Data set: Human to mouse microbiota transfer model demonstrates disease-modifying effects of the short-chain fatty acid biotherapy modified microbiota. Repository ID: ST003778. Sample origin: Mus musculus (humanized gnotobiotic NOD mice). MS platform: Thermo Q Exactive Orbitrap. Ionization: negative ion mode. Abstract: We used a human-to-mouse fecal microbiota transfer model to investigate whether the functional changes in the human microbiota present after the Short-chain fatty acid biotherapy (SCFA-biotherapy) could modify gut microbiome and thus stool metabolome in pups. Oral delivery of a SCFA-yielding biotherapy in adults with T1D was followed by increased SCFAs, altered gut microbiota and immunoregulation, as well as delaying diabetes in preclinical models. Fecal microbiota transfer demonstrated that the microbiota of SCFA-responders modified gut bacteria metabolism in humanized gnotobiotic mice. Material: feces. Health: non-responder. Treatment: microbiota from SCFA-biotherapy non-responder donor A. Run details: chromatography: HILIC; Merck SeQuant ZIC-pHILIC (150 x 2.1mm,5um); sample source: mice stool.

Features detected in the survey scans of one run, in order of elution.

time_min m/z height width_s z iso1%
12.53 147.066 2.6e5 18 - -
12.53 185.093 2.4e5 19 - -
12.55 563.140 1.8e6 25 1 33
12.55 212.056 1.0e6 25 - -
12.55 249.005 9.6e5 17 - -
12.55 255.098 6.5e5 19 - -
12.55 137.036 6.4e5 27 - -
12.55 409.083 5.2e5 16 - -
12.55 191.020 4.9e5 12 - -
12.55 315.088 4.7e5 36 - -
12.55 155.035 4.3e5 39 - -
12.55 197.056 3.6e5 15 - -
12.55 354.969 3.1e5 11 - -
12.55 132.535 2.6e5 14 - -
12.56 89.024 8.3e5 10 - -
12.56 145.984 7.2e5 79 - -
12.56 173.045 3.0e5 35 - -
12.56 379.124 2.9e5 56 - -
12.56 359.193 2.4e5 13 - -
12.56 277.080 2.3e5 7 - -
12.58 594.215 2.0e6 15 1 33
12.58 177.067 1.1e6 15 - -
12.58 220.083 8.5e5 35 - -
12.58 144.958 5.0e5 14 - -
12.58 206.997 3.6e5 15 - -
12.58 193.035 3.0e5 15 - -
12.59 165.077 2.6e6 15 - -
12.59 314.086 2.1e6 27 - -
12.59 285.109 1.2e6 19 - -
12.59 341.092 1.1e6 15 - -
12.59 366.115 9.9e5 18 - -
12.59 159.041 5.7e5 19 - -
12.59 195.077 5.5e5 15 - -
12.59 234.098 5.2e5 25 - -
12.59 346.114 5.1e5 32 - -
12.59 333.028 4.5e5 26 - -
12.59 174.968 3.5e5 14 - -
12.59 453.047 3.2e5 19 - -
12.59 585.121 2.8e5 31 - -
12.59 230.022 2.4e5 14 - -
12.59 369.166 2.4e5 15 - -
12.61 165.067 1.8e6 17 - -
12.61 531.150 1.8e6 13 - -
12.61 389.106 1.1e6 25 - -
12.61 257.078 9.2e5 31 - -
12.61 336.068 6.9e5 26 - -
12.61 317.072 4.6e5 19 - -
12.61 261.087 4.3e5 17 - -
12.61 243.098 4.3e5 35 - -
12.61 403.121 4.0e5 9 - -
12.61 511.251 3.3e5 27 - -
12.61 275.023 3.0e5 18 - -
12.61 144.030 2.9e5 32 - -
12.61 375.140 2.7e5 28 - -
12.62 300.120 2.1e6 20 1 15
12.62 360.160 8.3e5 22 - -
12.62 341.147 7.3e5 21 - -
12.62 287.125 4.7e5 23 - -
12.62 369.129 3.3e5 34 - -
12.62 377.108 3.2e5 15 - -
12.62 228.957 3.2e5 89 - -
12.62 366.138 3.0e5 20 - -
12.62 182.013 2.9e5 15 - -
12.62 188.948 2.3e5 10 - -
12.64 155.002 1.2e6 12 - -
12.64 101.024 9.7e5 60 - -
12.64 160.098 5.0e5 14 - -
12.64 198.077 3.6e5 48 - -
12.64 379.150 3.5e5 21 - -
12.64 470.265 2.4e5 40 - -
12.65 168.078 6.0e5 14 - -
12.65 532.153 4.9e5 14 - -
12.65 158.082 4.0e5 17 - -
12.65 174.041 2.9e5 15 - -
12.65 448.142 2.5e5 14 - -
12.67 448.108 1.5e6 21 - -
12.67 427.128 1.4e6 22 - -
12.67 368.127 9.7e5 50 - -
12.67 175.072 6.9e5 22 - -
12.67 365.135 5.9e5 28 - -
12.67 339.073 4.3e5 17 - -
12.67 218.054 3.6e5 17 - -
12.67 532.089 2.7e5 16 - -
12.67 306.058 2.5e5 36 - -
12.67 325.985 2.4e5 7 - -
12.67 382.138 2.3e5 19 - -
12.68 175.061 1.7e6 26 - -
12.68 268.083 1.2e6 25 - -
12.68 201.077 9.9e5 47 - -
12.68 89.024 7.4e5 17 - -
12.68 132.030 5.0e5 18 - -
12.68 322.101 4.4e5 15 - -
12.68 220.073 3.9e5 40 - -
12.68 385.161 3.4e5 43 - -
12.68 298.105 3.1e5 34 - -
12.68 470.090 2.9e5 21 - -
12.68 333.104 2.5e5 13 - -
12.68 276.139 2.5e5 11 - -
12.68 338.116 2.4e5 19 - -
12.70 282.084 9.2e5 16 - -
12.70 120.070 8.1e5 14 - -
12.70 281.088 7.6e5 26 - -
12.70 266.078 7.2e5 22 - -
12.70 287.052 6.6e5 15 - -
12.70 228.062 5.6e5 17 - -
12.70 297.121 4.4e5 34 - -
12.70 160.040 2.6e5 16 - -
12.70 301.057 2.5e5 13 - -
12.70 390.109 2.4e5 22 - -
12.71 191.056 1.8e6 31 - -
12.71 252.088 7.3e5 45 - -
12.71 196.072 6.5e5 23 - -
12.71 391.136 6.1e5 24 - -
12.71 352.043 4.7e5 16 - -
12.71 286.188 4.6e5 20 - -
12.71 321.028 3.9e5 16 - -
12.73 330.061 2.2e6 16 1 14
12.73 381.139 9.3e5 18 - -
12.73 439.156 5.6e5 27 - -
12.73 373.125 4.9e5 18 - -
12.73 152.083 3.7e5 23 - -
12.73 96.988 3.1e5 81 - -
12.73 213.007 2.8e5 34 - -
12.73 171.066 2.8e5 47 - -
12.73 350.109 2.4e5 23 - -
12.74 337.114 2.1e6 24 - -
12.74 154.062 1.2e6 22 - -
12.74 156.943 1.1e6 166 - -
12.74 288.072 6.5e5 18 - -
12.74 359.096 4.4e5 37 - -
12.74 220.028 3.7e5 19 - -
12.74 411.088 3.6e5 29 - -
12.76 174.077 1.2e6 27 - -
12.76 245.043 7.1e5 19 - -
12.76 345.167 3.0e5 22 - -
12.77 156.078 4.3e5 14 - -
12.77 199.028 4.2e5 13 - -
12.77 169.017 3.3e5 13 - -
12.77 390.137 2.5e5 5 - -
12.79 405.071 1.2e6 117 - -
12.79 122.025 7.4e5 17 - -
12.79 299.088 7.1e5 16 - -
12.79 283.093 6.2e5 20 - -
12.79 218.103 4.2e5 31 - -
12.79 180.958 3.5e5 53 - -
12.79 207.040 3.4e5 19 - -
12.79 179.075 2.6e5 12 - -
12.80 194.043 1.8e6 27 - -
12.80 295.067 4.4e5 30 - -
12.80 225.049 3.9e5 28 - -
12.80 300.008 2.8e5 29 - -
12.80 387.152 2.8e5 35 - -
12.80 366.139 2.5e5 9 - -
12.80 391.073 2.5e5 14 - -
12.82 347.111 1.3e6 26 1 16
12.83 167.013 8.1e5 12 - -
12.83 342.118 4.3e5 25 - -
12.83 296.101 3.1e5 24 - -
12.83 389.055 2.7e5 8 - -
12.83 228.051 2.4e5 13 - -
12.83 347.145 2.4e5 25 - -
12.85 302.088 8.7e5 25 - -
12.85 173.065 6.0e5 23 - -
12.86 284.076 9.0e5 51 - -
12.86 162.077 8.1e5 16 - -
12.86 118.051 4.6e5 18 - -
12.86 161.057 3.3e5 23 - -
12.86 408.151 2.7e5 24 - -
12.86 277.093 2.7e5 50 - -
12.86 459.135 2.5e5 14 - -
12.88 315.204 3.6e5 43 - -
12.88 224.067 3.6e5 16 - -
12.88 377.109 2.8e5 12 - -
12.88 203.093 2.7e5 65 - -
12.88 184.098 2.6e5 19 - -
12.88 414.139 2.4e5 24 - -
12.89 217.046 2.3e6 15 - -
12.89 311.077 3.7e5 21 - -
12.89 326.084 3.5e5 14 - -
12.89 509.161 3.4e5 15 - -
12.89 258.182 3.2e5 21 - -
12.89 85.029 2.4e5 63 - -
12.91 94.981 2.0e6 19 - -
12.91 190.072 2.0e6 24 1 8
12.91 348.082 7.7e5 17 - -
12.91 307.096 3.9e5 17 - -
12.91 268.924 3.8e5 76 - -
12.91 360.130 3.3e5 35 - -
12.91 221.122 2.5e5 10 - -
12.92 158.119 1.6e6 12 1 11
12.92 284.044 1.2e6 16 - -
12.92 140.966 4.4e5 125 - -
12.92 255.062 3.5e5 15 - -
12.92 327.070 2.8e5 60 - -
12.92 232.093 2.7e5 56 - -
12.94 327.131 2.9e5 19 - -
12.95 89.024 6.9e5 4 - -
12.95 154.015 6.1e5 25 - -
12.95 183.028 5.0e5 15 - -
12.95 267.097 3.5e5 24 - -
12.95 126.905 3.2e5 16 - -
12.97 220.119 2.2e6 13 - -
12.97 271.082 5.3e5 60 - -
12.97 110.025 2.5e5 45 - -
12.97 186.088 2.4e5 17 - -
12.98 253.093 2.6e6 18 1 9
12.98 239.056 1.6e6 17 1 11
12.98 152.996 1.5e6 15 - -
12.98 288.122 1.1e6 24 - -
12.98 289.069 8.8e5 20 - -
12.98 99.045 5.0e5 13 - -
12.98 283.046 3.4e5 18 - -
12.98 139.038 3.3e5 13 - -
12.98 330.131 3.2e5 50 - -
12.98 389.130 3.2e5 22 - -
12.98 281.066 2.9e5 26 - -
13.00 203.067 1.7e6 48 - -
13.00 113.036 1.2e6 15 - -
13.00 167.021 8.3e5 14 - -
13.00 89.024 8.1e5 19 - -
13.00 121.041 7.9e5 17 - -
13.00 469.168 7.0e5 11 - -
13.00 185.012 5.8e5 14 - -
13.00 204.051 5.3e5 24 - -
13.00 451.328 5.1e5 168 - -
13.00 316.088 3.6e5 13 - -
13.00 431.065 3.2e5 19 - -
13.00 195.039 2.9e5 17 - -
13.00 413.108 2.9e5 20 - -
13.01 362.183 1.8e6 17 1 19
13.01 135.056 5.5e5 17 - -
13.01 167.997 3.5e5 11 - -
13.01 483.182 3.3e5 18 - -
13.01 181.061 2.8e5 25 - -
13.03 197.045 7.7e5 98 - -
13.03 201.088 2.4e5 28 - -
13.04 123.056 1.7e6 15 - -
13.04 242.041 8.5e5 15 - -
13.04 245.114 8.2e5 78 - -
13.04 384.165 3.8e5 18 - -
13.04 256.119 3.0e5 21 - -
13.04 401.167 2.8e5 65 - -
13.04 230.114 2.8e5 27 - -
13.06 202.049 2.1e6 17 - -
13.06 151.061 1.8e6 15 - -
13.06 343.031 1.0e6 14 - -
13.06 239.077 6.8e5 33 - -
13.06 132.067 4.3e5 17 - -
13.06 300.072 3.9e5 54 - -
13.06 419.142 3.4e5 14 - -
13.06 165.055 3.1e5 12 - -
13.06 545.171 2.8e5 19 - -
13.06 212.076 2.5e5 18 - -
13.06 226.011 2.3e5 23 - -
13.07 267.072 1.3e6 86 - -
13.07 275.109 6.4e5 24 - -
13.07 159.066 5.1e5 23 - -
13.07 308.013 3.4e5 15 - -
13.07 328.134 3.1e5 25 - -
13.07 345.109 2.8e5 34 - -
13.09 144.067 9.3e5 19 - -
13.09 296.087 9.0e5 24 - -
13.09 190.094 8.3e5 17 - -
13.09 322.052 7.1e5 15 - -
13.09 145.062 4.8e5 21 - -
13.09 450.125 3.2e5 36 - -
13.09 327.156 2.7e5 20 - -
13.11 258.109 1.0e6 16 - -
13.11 468.173 5.1e5 52 - -
13.11 211.028 2.8e5 19 - -
13.12 201.040 1.9e6 19 - -
13.12 207.051 8.7e5 58 - -
13.12 318.067 4.0e5 24 - -
13.12 258.073 3.2e5 19 - -
13.14 223.022 3.2e5 17 - -
13.15 202.083 3.2e5 23 - -
13.15 677.213 2.7e5 16 - -
13.17 180.981 1.3e6 16 - -
13.17 343.103 5.7e5 35 - -
13.17 223.061 3.0e5 66 - -
13.18 182.997 8.2e5 22 - -
13.18 164.039 7.0e5 15 - -
13.18 234.062 4.0e5 23 - -
13.20 210.044 2.3e6 17 - -
13.20 272.173 4.4e5 16 - -
13.20 403.102 3.5e5 17 - -
13.21 411.058 6.4e5 20 - -
13.21 229.083 4.4e5 59 - -
13.21 415.172 3.9e5 37 - -
13.21 362.109 2.9e5 30 - -
13.21 361.072 2.4e5 71 - -
13.23 244.046 9.1e5 16 - -
13.23 209.045 8.9e5 20 - -
13.23 173.093 6.8e5 22 - -
13.23 274.093 3.7e5 30 - -
13.23 256.059 3.6e5 17 - -
13.23 232.026 3.5e5 15 - -
13.24 340.114 3.5e5 29 - -
13.26 321.082 6.0e5 24 - -
13.26 311.099 4.4e5 65 - -
13.26 344.098 2.9e5 69 - -
13.27 221.012 4.9e5 17 - -
13.27 593.150 4.6e5 23 1 31
13.27 429.147 4.2e5 31 - -
13.29 352.125 4.6e5 26 - -
13.29 327.117 4.1e5 23 - -
13.29 377.107 3.6e5 21 - -
13.29 87.008 2.7e5 4 - -
13.30 232.082 1.6e6 55 - -
13.30 202.072 1.4e6 60 - -
13.30 299.136 3.9e5 23 - -
13.32 428.143 1.4e6 38 - -
13.32 279.073 4.3e5 27 - -
13.32 329.087 2.8e5 21 - -
13.33 193.072 1.1e6 18 - -
13.33 160.061 8.0e5 44 - -
13.33 335.123 8.0e5 15 1 20
13.33 309.102 6.2e5 23 - -
13.33 170.997 3.1e5 13 - -
13.33 319.134 3.0e5 34 - -
13.33 187.023 2.8e5 35 - -
13.35 256.094 6.2e5 26 - -
13.35 378.167 2.9e5 18 - -
13.35 87.008 2.8e5 8 - -
13.36 244.167 6.9e5 16 - -
13.36 248.087 5.0e5 20 - -
13.36 372.224 3.6e5 21 - -
13.36 165.026 2.8e5 6 - -
13.36 222.992 2.5e5 14 - -
13.38 448.108 7.4e5 24 - -
13.38 330.081 6.8e5 26 - -
13.38 115.004 5.7e5 21 - -
13.38 189.077 4.8e5 44 - -
13.39 295.103 2.3e6 40 - -
13.39 318.131 2.0e6 37 - -
13.41 137.987 3.9e5 12 - -
13.41 208.025 2.7e5 24 - -
13.42 257.114 2.5e6 20 - -
13.42 233.103 3.8e5 21 - -
13.42 324.131 3.7e5 49 - -
13.42 279.096 3.7e5 26 - -
13.42 368.044 3.5e5 19 - -
13.44 224.056 2.6e6 44 - -
13.44 334.078 1.4e6 32 - -
13.44 364.049 7.6e5 25 1 25
13.44 405.048 4.8e5 20 - -
13.44 441.259 4.3e5 37 - -
13.44 399.151 2.8e5 36 - -
13.45 238.072 1.5e6 15 - -
13.45 418.147 1.2e6 33 - -
13.45 345.080 8.1e5 86 - -
13.45 205.083 3.6e5 19 - -
13.45 809.255 2.7e5 11 - -
13.47 194.082 3.5e5 14 - -
13.47 162.077 2.8e5 30 - -
13.47 264.055 2.8e5 27 - -
13.47 282.110 2.6e5 56 - -
13.49 293.100 1.0e6 20 - -
13.49 377.121 4.3e5 23 - -
13.49 225.060 3.6e5 40 - -
13.49 345.142 3.1e5 28 - -
13.49 222.070 2.7e5 28 - -
13.49 489.146 2.6e5 26 - -
13.50 226.083 8.2e5 14 - -
13.50 366.046 4.7e5 23 - -
13.50 317.085 3.8e5 33 - -
13.52 163.025 9.3e5 18 - -
13.52 306.106 4.1e5 13 - -
13.52 224.021 3.8e5 22 - -
13.52 331.081 3.5e5 45 - -
13.52 236.057 2.4e5 36 - -
13.53 191.067 4.0e5 29 - -
13.53 713.472 3.4e5 83 - -
13.53 217.018 2.4e5 26 - -
13.55 195.008 4.7e5 13 - -
13.55 355.150 4.6e5 16 - -
13.55 326.087 2.7e5 48 - -
13.55 310.115 2.5e5 30 - -
13.56 284.125 2.3e6 20 1 12
13.56 440.255 1.3e6 47 - -
13.56 487.305 1.2e6 136 - -
13.56 297.107 6.6e5 26 - -
13.56 243.062 5.9e5 19 - -
13.56 271.130 5.0e5 18 - -
13.56 359.075 4.9e5 47 - -
13.56 351.039 3.7e5 16 - -
13.56 407.160 2.8e5 19 - -
13.56 356.156 2.7e5 13 - -
13.58 187.061 1.4e6 46 1 11
13.58 212.056 1.4e6 37 1 12
13.58 362.133 1.1e6 16 1 14
13.58 273.145 6.3e5 15 - -
13.58 274.057 5.7e5 35 - -
13.59 263.097 2.5e5 27 - -
13.61 448.145 2.4e5 127 - -
13.62 94.981 2.0e6 30 - -
13.62 302.136 2.0e6 16 1 14
13.62 341.154 1.3e6 19 1 15
13.62 102.056 7.5e5 18 - -
13.62 252.063 4.6e5 31 - -
